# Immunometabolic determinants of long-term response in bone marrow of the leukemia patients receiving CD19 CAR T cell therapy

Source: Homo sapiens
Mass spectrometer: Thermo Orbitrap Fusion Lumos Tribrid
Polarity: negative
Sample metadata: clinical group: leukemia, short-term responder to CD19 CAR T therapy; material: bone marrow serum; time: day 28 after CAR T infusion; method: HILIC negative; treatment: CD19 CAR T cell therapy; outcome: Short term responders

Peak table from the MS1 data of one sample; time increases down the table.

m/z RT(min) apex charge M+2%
234.1582 1.22 7.8e4 - -
181.9917 1.23 9.9e5 - -
411.1850 1.23 3.7e5 - -
267.0158 1.23 2.3e5 - -
242.0130 1.23 1.2e5 - -
453.0863 1.23 1.0e5 - -
122.0329 1.23 8.9e4 - -
169.0175 1.23 8.4e4 - -
239.5871 1.23 7.7e4 - -
298.2470 1.24 5.7e5 - -
285.2435 1.24 3.9e5 - -
169.1234 1.24 3.0e5 - -
352.2131 1.24 2.5e5 - -
82.9541 1.24 2.3e5 - -
288.0089 1.24 2.1e5 - -
263.9498 1.24 1.4e5 - -
377.2363 1.24 1.3e5 - -
121.0444 1.24 1.2e5 - -
187.0119 1.24 1.1e5 - -
255.2403 1.24 1.0e5 - -
166.0146 1.24 9.4e4 - -
93.0094 1.25 5.3e5 - -
269.2486 1.25 4.2e5 - -
235.1215 1.25 3.4e5 - -
197.1547 1.25 3.3e5 - -
337.2380 1.25 2.3e5 - -
321.1053 1.25 1.9e5 - -
345.2436 1.25 1.3e5 - -
292.1919 1.25 1.3e5 - -
353.0950 1.25 1.2e5 - -
72.9931 1.25 1.2e5 - -
211.0589 1.25 1.1e5 - -
281.2720 1.25 1.0e5 - -
476.1614 1.25 7.8e4 - -
435.3120 1.25 7.4e4 - -
377.2004 1.26 7.0e5 1 -
383.1058 1.26 7.0e5 1 28
211.0976 1.26 2.0e5 - -
263.1288 1.26 1.6e5 - -
357.0877 1.26 1.5e5 - -
379.2161 1.26 1.1e5 - -
124.9914 1.26 7.2e4 - -
279.1967 1.27 5.8e5 1 -
561.4881 1.27 3.3e5 1 -
375.1848 1.27 2.0e5 - -
188.0717 1.27 1.8e5 - -
533.4579 1.27 1.6e5 - -
479.4108 1.27 1.5e5 - -
302.1763 1.27 1.3e5 - -
167.1078 1.27 1.3e5 - -
160.9433 1.27 9.6e4 - -
144.0504 1.27 8.4e4 - -
559.4728 1.28 1.2e6 1 -
245.0671 1.28 8.2e5 2 -
145.0489 1.28 4.4e5 - -
531.4421 1.28 3.6e5 1 -
505.4261 1.28 2.7e5 1 -
235.9718 1.28 2.1e5 - -
174.9341 1.28 1.4e5 - -
411.3484 1.29 6.9e5 1 -
555.4422 1.29 6.5e5 1 -
477.1628 1.29 5.5e5 - -
195.1391 1.29 5.4e5 - -
515.4110 1.29 3.3e5 - -
239.0927 1.29 3.3e5 - -
497.3855 1.29 2.3e5 - -
453.3955 1.29 1.9e5 - -
257.2122 1.29 1.5e5 - -
206.1550 1.29 1.5e5 - -
159.9427 1.29 1.3e5 - -
166.9937 1.29 9.7e4 - -
136.9913 1.29 9.5e4 - -
415.2164 1.30 9.1e5 1 -
503.4109 1.30 8.1e5 1 -
285.1245 1.30 7.3e5 - -
213.1132 1.30 6.9e5 - -
178.2959 1.30 5.5e5 - -
477.3953 1.30 5.1e5 - -
341.1967 1.30 4.0e5 - -
379.1952 1.30 2.8e5 - -
114.9493 1.30 1.7e5 - -
179.0714 1.30 1.4e5 - -
549.4530 1.31 1.1e6 1 -
501.3953 1.31 1.1e6 1 -
451.3797 1.31 7.7e5 1 -
529.4267 1.31 6.6e5 1 -
277.1836 1.31 4.2e5 - -
182.9886 1.31 3.6e5 - -
357.1921 1.31 3.5e5 - -
439.3799 1.31 2.4e5 - -
463.3802 1.31 2.3e5 - -
541.1277 1.31 1.8e5 - -
527.4110 1.31 1.8e5 - -
180.1031 1.31 1.7e5 - -
246.0750 1.31 1.6e5 - -
138.0561 1.31 1.4e5 - -
111.0088 1.31 1.0e5 - -
475.3796 1.32 1.1e6 1 -
576.4721 1.32 8.4e5 - -
499.3799 1.32 5.3e5 1 -
437.3639 1.32 5.3e5 - -
459.3485 1.32 5.0e5 1 -
199.0071 1.32 3.5e5 - -
452.3469 1.32 3.3e5 - -
299.0195 1.32 2.4e5 - -
138.0196 1.32 2.0e5 - -
487.3796 1.32 1.7e5 - -
228.9808 1.32 1.5e5 - -
240.0832 1.32 1.3e5 - -
177.0405 1.32 1.1e5 - -
194.9887 1.32 1.0e5 - -
435.3484 1.33 1.2e6 1 -
461.3642 1.33 6.7e5 1 -
327.2905 1.33 2.5e5 - -
207.1390 1.33 1.6e5 - -
158.9118 1.33 1.5e5 - -
383.3170 1.33 1.4e5 - -
469.3537 1.34 5.0e5 1 -
397.3326 1.34 3.7e5 - -
313.2749 1.34 2.0e5 - -
294.0556 1.34 1.7e5 - -
160.9115 1.34 1.5e5 - -
469.3328 1.34 1.4e5 - -
250.1449 1.34 1.3e5 - -
545.4216 1.35 9.9e5 1 -
451.3434 1.35 9.8e5 - -
237.0689 1.35 8.9e5 - -
547.4372 1.35 8.7e5 1 -
568.4669 1.35 8.4e5 - -
579.4995 1.35 7.7e5 1 -
471.3483 1.35 7.2e5 1 -
405.3014 1.35 7.2e5 1 -
395.3168 1.35 6.0e5 - -
407.3170 1.35 6.0e5 - -
403.3587 1.35 6.0e5 - -
569.4779 1.35 5.9e5 1 -
551.4681 1.35 5.3e5 1 -
331.1765 1.35 5.1e5 - -
571.4371 1.35 4.4e5 1 -
291.1999 1.35 4.1e5 - -
479.3744 1.35 4.1e5 - -
249.0075 1.35 3.9e5 - -
409.3328 1.35 3.5e5 - -
305.2156 1.35 3.4e5 - -
381.3011 1.35 3.2e5 - -
477.3589 1.35 3.0e5 - -
239.0663 1.35 3.0e5 - -
481.3901 1.35 2.9e5 - -
475.3433 1.35 2.9e5 - -
199.1340 1.35 2.8e5 - -
510.3438 1.35 2.5e5 - -
311.1211 1.35 2.5e5 - -
543.4059 1.35 2.3e5 - -
112.9902 1.35 2.0e5 - -
216.0335 1.35 1.9e5 - -
441.3229 1.35 1.5e5 - -
581.4798 1.35 1.3e5 - -
393.3014 1.36 1.2e6 1 -
515.3746 1.36 9.6e5 1 -
355.1108 1.36 8.6e5 1 28
110.9758 1.36 8.5e5 - -
425.3278 1.36 6.7e5 1 -
589.4482 1.36 6.1e5 1 -
403.2859 1.36 3.5e5 - -
455.3383 1.36 3.3e5 - -
508.3283 1.36 2.9e5 - -
553.4840 1.36 2.9e5 - -
200.0387 1.36 2.6e5 - -
347.2957 1.36 2.5e5 - -
453.2323 1.36 1.8e5 - -
401.3429 1.36 1.8e5 - -
525.4518 1.36 1.7e5 - -
104.0100 1.36 1.2e5 - -
386.2374 1.37 1.0e6 - -
411.3122 1.37 5.3e5 - -
285.2436 1.37 4.6e5 - -
530.3703 1.37 4.2e5 - -
113.9889 1.37 3.9e5 - -
423.3122 1.37 3.7e5 - -
249.1133 1.37 2.8e5 - -
415.2858 1.37 2.6e5 - -
454.2818 1.37 2.2e5 - -
347.2597 1.37 2.2e5 - -
441.3016 1.37 1.6e5 - -
288.0026 1.37 1.6e5 - -
495.3694 1.37 1.5e5 - -
160.9433 1.37 1.2e5 - -
429.3015 1.38 1.1e6 1 -
479.3382 1.38 9.5e5 - -
449.3277 1.38 7.7e5 1 -
523.4367 1.38 7.2e5 1 -
220.1469 1.38 6.6e5 - -
362.2375 1.38 6.1e5 - -
658.4907 1.38 6.0e5 1 -
656.4754 1.38 6.0e5 1 -
487.3432 1.38 4.4e5 1 -
531.3704 1.38 3.5e5 - -
369.3012 1.38 3.0e5 - -
554.3704 1.38 2.8e5 - -
513.3589 1.38 1.4e5 - -
158.9429 1.38 1.3e5 - -
169.0407 1.38 1.0e5 - -
429.1956 1.39 1.2e6 1 -
356.1716 1.39 1.2e6 1 -
513.4157 1.39 7.8e5 1 -
533.3851 1.39 7.4e5 1 -
360.2218 1.39 6.0e5 - -
161.9136 1.39 5.4e5 - -
526.3390 1.39 4.4e5 - -
609.4742 1.39 4.4e5 - -
467.3379 1.39 3.7e5 - -
528.3545 1.39 3.7e5 1 -
355.2856 1.39 3.6e5 - -
563.4322 1.39 3.4e5 1 -
602.4283 1.39 3.0e5 1 -
580.3865 1.39 2.8e5 - -
607.4587 1.39 2.4e5 - -
654.4600 1.39 2.3e5 - -
557.3214 1.39 2.2e5 - -
630.4602 1.39 2.0e5 - -
582.4022 1.39 2.0e5 - -
500.3237 1.39 2.0e5 - -
178.9937 1.39 1.6e5 - -
587.4328 1.39 1.6e5 - -
552.3545 1.39 1.5e5 - -
215.0019 1.39 1.1e5 - -
309.1710 1.39 1.2e6 1 -
367.1109 1.39 1.1e6 - -
363.2543 1.39 1.0e6 1 -
600.4128 1.39 7.5e5 - -
469.3896 1.39 5.1e5 - -
367.2855 1.39 4.2e5 - -
459.3121 1.39 3.4e5 - -
433.2963 1.39 3.4e5 - -
369.1078 1.39 3.2e5 - -
611.4895 1.39 3.1e5 - -
321.2437 1.39 3.1e5 - -
146.9660 1.39 3.0e5 - -
160.9375 1.39 2.0e5 - -
502.3393 1.39 1.7e5 - -
455.3744 1.39 1.5e5 - -
245.0671 1.40 6.8e5 - -
171.0122 1.40 5.4e5 - -
327.2543 1.40 4.9e5 - -
209.1547 1.40 4.7e5 - -
477.1626 1.40 4.4e5 - -
93.0346 1.40 4.1e5 - -
455.2478 1.40 3.0e5 - -
379.1950 1.40 2.9e5 - -
503.3384 1.40 1.6e5 - -
151.9482 1.40 1.3e5 - -
185.0819 1.40 9.9e4 - -
353.2699 1.41 1.3e6 1 -
399.1850 1.41 9.9e5 1 -
325.2386 1.41 8.5e5 1 -
507.3694 1.41 8.4e5 1 -
295.2279 1.41 8.4e5 - -
253.1446 1.41 7.5e5 - -
379.2856 1.41 6.8e5 1 -
115.0037 1.41 6.3e5 - -
409.2963 1.41 5.5e5 1 -
277.1444 1.41 4.0e5 - -
233.1547 1.41 3.6e5 - -
202.0874 1.41 3.1e5 - -
96.9600 1.41 2.8e5 - -
122.9757 1.41 2.7e5 - -
240.0832 1.41 2.0e5 - -
559.3988 1.41 2.0e5 - -
169.0176 1.41 1.7e5 - -
383.2805 1.41 1.7e5 - -
610.4780 1.41 1.5e5 - -
243.1965 1.42 1.1e6 - -
377.2698 1.42 9.6e5 1 -
349.2386 1.42 9.1e5 1 -
267.1965 1.42 8.4e5 - -
312.2264 1.42 8.2e5 - -
407.2807 1.42 5.9e5 1 -
231.0514 1.42 5.1e5 - -
505.3540 1.42 4.2e5 1 -
373.1870 1.42 4.1e5 - -
361.2384 1.42 3.9e5 - -
211.1339 1.42 3.8e5 - -
216.0336 1.42 3.5e5 - -
138.0560 1.42 3.3e5 - -
551.3957 1.42 3.2e5 - -
553.4114 1.42 2.7e5 - -
265.1809 1.42 2.7e5 - -
480.3418 1.42 2.6e5 - -
375.2542 1.42 2.3e5 - -
465.3221 1.42 2.3e5 - -
549.3807 1.42 2.2e5 - -
248.9733 1.42 1.9e5 - -
421.2966 1.42 1.8e5 - -
229.1809 1.42 1.8e5 - -
561.4156 1.42 1.7e5 - -
162.9824 1.42 1.5e5 - -
468.3414 1.42 1.5e5 - -
381.2648 1.42 1.4e5 - -
167.0350 1.42 1.1e5 - -
335.2229 1.43 6.6e5 1 -
183.1027 1.43 5.7e5 - -
425.2009 1.43 5.5e5 1 -
401.2007 1.43 5.4e5 - -
430.1069 1.43 4.6e5 - -
329.2336 1.43 4.0e5 - -
477.3226 1.43 4.0e5 - -
201.1496 1.43 3.9e5 - -
327.2180 1.43 3.7e5 - -
331.1916 1.43 3.0e5 - -
217.0618 1.43 2.7e5 - -
177.0405 1.43 2.7e5 - -
401.1164 1.43 2.3e5 - -
237.1497 1.43 2.2e5 - -
287.2229 1.43 2.1e5 - -
371.1058 1.43 2.1e5 - -
229.1445 1.43 1.8e5 - -
209.1183 1.43 1.8e5 - -
199.0976 1.43 1.7e5 - -
104.0100 1.43 1.4e5 - -
413.3280 1.43 1.4e5 - -
379.2496 1.43 1.3e5 - -
199.0071 1.43 1.2e5 - -
165.0193 1.43 1.1e5 - -
157.0870 1.44 1.3e6 - -
185.1183 1.44 8.2e5 1 -
163.0765 1.44 6.1e5 - -
160.0404 1.44 5.8e5 - -
405.2649 1.44 3.0e5 - -
449.2917 1.44 2.8e5 - -
447.3119 1.44 2.3e5 - -
243.1601 1.44 2.0e5 - -
225.0649 1.44 2.0e5 - -
255.1141 1.44 1.6e5 - -
257.2121 1.44 1.3e5 - -
205.0353 1.45 1.0e6 - -
129.0194 1.45 1.0e6 - -
155.0714 1.45 3.9e5 - -
335.0986 1.45 2.8e5 - -
268.0309 1.45 2.8e5 - -
173.0091 1.45 1.9e5 - -
111.0088 1.45 1.6e5 - -
85.0295 1.45 1.5e5 - -
457.3540 1.46 7.2e5 1 -
227.1289 1.46 6.8e5 1 -
401.3427 1.46 1.3e5 - -
427.2163 1.47 6.7e5 1 -
299.2229 1.47 3.9e5 - -
265.0748 1.47 3.5e5 - -
450.0942 1.47 2.0e5 - -
320.2677 1.47 9.5e4 - -
288.0025 1.47 9.3e4 - -
413.1643 1.48 6.8e5 1 -
290.9688 1.48 4.2e5 - -
387.2542 1.48 4.0e5 1 -
321.2074 1.48 1.6e5 - -
115.9207 1.48 9.8e4 - -
146.9659 1.49 7.5e5 - -
161.9136 1.49 5.0e5 - -
213.0438 1.49 4.2e5 - -
211.0976 1.49 3.1e5 - -
266.5506 1.49 1.8e5 - -
167.1077 1.49 1.1e5 - -
375.3269 1.49 1.0e5 - -
557.3213 1.50 6.3e5 1 -
452.3105 1.50 2.9e5 - -
585.3528 1.50 2.0e5 - -
285.2071 1.51 1.1e6 1 -
399.3271 1.51 5.1e5 1 -
583.3372 1.51 2.1e5 1 -
516.3179 1.51 1.1e5 - -
373.3113 1.51 1.0e5 - -
407.2445 1.51 9.4e4 - -
544.3497 1.51 8.1e4 - -
581.3217 1.51 2.4e5 - -
237.9697 1.51 1.6e5 - -
280.5662 1.51 1.3e5 - -
203.9971 1.51 9.9e4 - -
251.0157 1.51 8.4e4 - -
475.3056 1.51 7.5e4 - -
302.1763 1.52 6.6e5 1 -
114.0196 1.52 2.5e5 - -
207.0298 1.52 8.9e4 - -
214.0333 1.53 4.0e5 - -
265.1452 1.53 3.7e5 - -
157.1234 1.53 7.8e4 - -
373.2383 1.53 7.5e4 - -
453.3226 1.54 1.2e6 1 -
319.2644 1.54 4.4e5 - -
347.2229 1.54 1.7e5 - -
521.3851 1.54 1.7e5 - -
299.1417 1.54 1.7e5 - -
183.0492 1.54 9.1e4 - -
298.2107 1.54 9.1e4 - -
367.2491 1.54 8.3e4 - -
345.2800 1.55 4.5e5 1 -
350.1400 1.55 4.2e5 - -
169.0870 1.55 1.8e5 - -
319.1915 1.55 1.6e5 - -
417.2653 1.55 1.5e5 - -
357.2648 1.55 1.5e5 - -
